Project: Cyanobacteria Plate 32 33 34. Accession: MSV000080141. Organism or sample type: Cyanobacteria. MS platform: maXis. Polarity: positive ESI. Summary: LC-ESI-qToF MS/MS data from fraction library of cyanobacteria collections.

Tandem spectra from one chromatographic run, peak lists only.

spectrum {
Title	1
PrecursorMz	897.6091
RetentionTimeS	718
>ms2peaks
1) 897.6060	100
2) 619.3802	15
3) 620.3878	13
4) 557.3835	10
5) 361.1981	9
6) 835.6069	8
7) 417.2663	7
8) 853.6122	7
9) 497.3563	6
10) 558.3876	6
}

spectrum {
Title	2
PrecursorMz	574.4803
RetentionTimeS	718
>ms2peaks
1) 574.4804	100
2) 573.3995	5
}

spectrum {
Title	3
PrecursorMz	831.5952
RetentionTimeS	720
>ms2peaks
1) 831.5958	100
2) 515.3685	18
3) 533.3851	17
4) 769.5897	13
5) 577.3706	10
6) 578.3685	9
7) 516.3739	8
8) 375.2411	7
9) 319.1870	7
10) 763.5258	7
}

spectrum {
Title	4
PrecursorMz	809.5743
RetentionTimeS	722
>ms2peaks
1) 809.5750	100
2) 497.3102	28
3) 553.3364	21
4) 807.5691	13
5) 338.2715	9
6) 805.5731	8
7) 498.3175	8
8) 806.5839	8
9) 303.1999	7
10) 313.2711	7
}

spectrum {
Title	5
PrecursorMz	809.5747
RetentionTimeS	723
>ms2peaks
1) 809.5760	100
2) 497.3088	33
3) 313.2716	17
4) 553.3356	9
5) 805.5790	9
6) 806.5782	6
7) 337.2669	6
8) 430.2862	5
9) 117.0906	5
10) 176.1459	5
}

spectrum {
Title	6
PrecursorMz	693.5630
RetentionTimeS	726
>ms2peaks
1) 693.5635	100
2) 690.7751	10
3) 199.0933	5
4) 691.5051	5
5) 691.7846	4
6) 626.5266	4
}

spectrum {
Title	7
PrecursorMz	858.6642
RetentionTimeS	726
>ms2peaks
1) 283.2628	100
2) 858.6649	59
3) 284.2680	15
4) 277.2136	14
5) 117.0926	12
6) 533.6951	9
7) 789.5508	9
8) 233.1882	8
9) 234.1867	8
10) 133.0817	8
}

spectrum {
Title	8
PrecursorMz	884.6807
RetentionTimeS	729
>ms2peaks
1) 309.2788	100
2) 884.6824	62
3) 310.2808	27
4) 233.1898	12
5) 277.2148	10
6) 817.5490	5
7) 165.0883	4
8) 191.1079	4
9) 166.0925	4
10) 605.8989	4
}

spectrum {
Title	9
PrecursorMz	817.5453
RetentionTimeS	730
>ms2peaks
1) 817.5427	100
2) 814.6380	78
3) 283.2638	78
4) 284.2633	51
5) 815.6428	51
6) 539.3237	35
7) 561.3071	22
8) 277.2193	21
9) 651.4233	21
10) 313.2699	18
}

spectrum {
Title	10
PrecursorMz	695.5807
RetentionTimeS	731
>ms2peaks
1) 695.5795	100
2) 693.5647	9
}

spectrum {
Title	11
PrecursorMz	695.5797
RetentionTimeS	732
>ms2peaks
1) 695.5811	100
2) 693.5684	6
3) 199.0942	2
4) 693.4912	2
5) 653.6253	2
}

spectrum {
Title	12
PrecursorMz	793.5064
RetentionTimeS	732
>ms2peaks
1) 725.5179	100
2) 726.5198	32
3) 469.2741	13
4) 497.3101	10
5) 789.5544	8
6) 315.2034	8
7) 627.4317	8
8) 313.2681	7
9) 259.0741	7
10) 727.5268	7
}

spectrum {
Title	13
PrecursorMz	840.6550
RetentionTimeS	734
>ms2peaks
1) 309.2784	100
2) 840.6559	49
3) 310.2809	20
4) 775.5272	13
5) 233.1867	11
6) 186.1241	10
7) 311.2873	8
8) 277.2169	8
9) 552.5266	7
10) 309.3194	6
}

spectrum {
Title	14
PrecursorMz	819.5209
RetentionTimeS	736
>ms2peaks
1) 751.5314	100
2) 752.5365	39
3) 495.2906	11
4) 753.5402	11
5) 497.3079	10
6) 817.5259	7
7) 819.5139	6
8) 498.3144	5
9) 127.0374	4
10) 496.2929	4
}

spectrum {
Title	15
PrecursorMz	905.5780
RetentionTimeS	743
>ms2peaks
1) 905.5782	100
2) 627.2780	71
3) 567.2589	54
4) 628.2837	51
5) 626.2697	43
6) 568.2649	11
7) 903.5657	10
8) 629.2781	9
9) 569.2600	9
10) 609.2635	7
}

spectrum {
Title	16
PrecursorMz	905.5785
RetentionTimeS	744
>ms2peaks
1) 905.5766	100
2) 627.2806	84
3) 567.2579	50
4) 628.2843	34
5) 626.2690	30
6) 568.2604	23
7) 208.1307	11
8) 629.2822	9
9) 635.2752	8
10) 902.6584	8
}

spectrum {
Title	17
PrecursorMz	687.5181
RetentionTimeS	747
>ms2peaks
1) 687.5186	100
2) 685.4452	8
3) 685.6057	8
4) 683.5690	5
5) 684.5618	5
}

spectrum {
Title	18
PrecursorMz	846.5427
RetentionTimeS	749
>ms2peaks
1) 777.5493	100
2) 778.5533	72
3) 779.5554	22
4) 497.3119	16
5) 780.5544	10
6) 777.6849	9
7) 498.3180	9
8) 219.1514	8
9) 561.2482	8
10) 142.9418	8
}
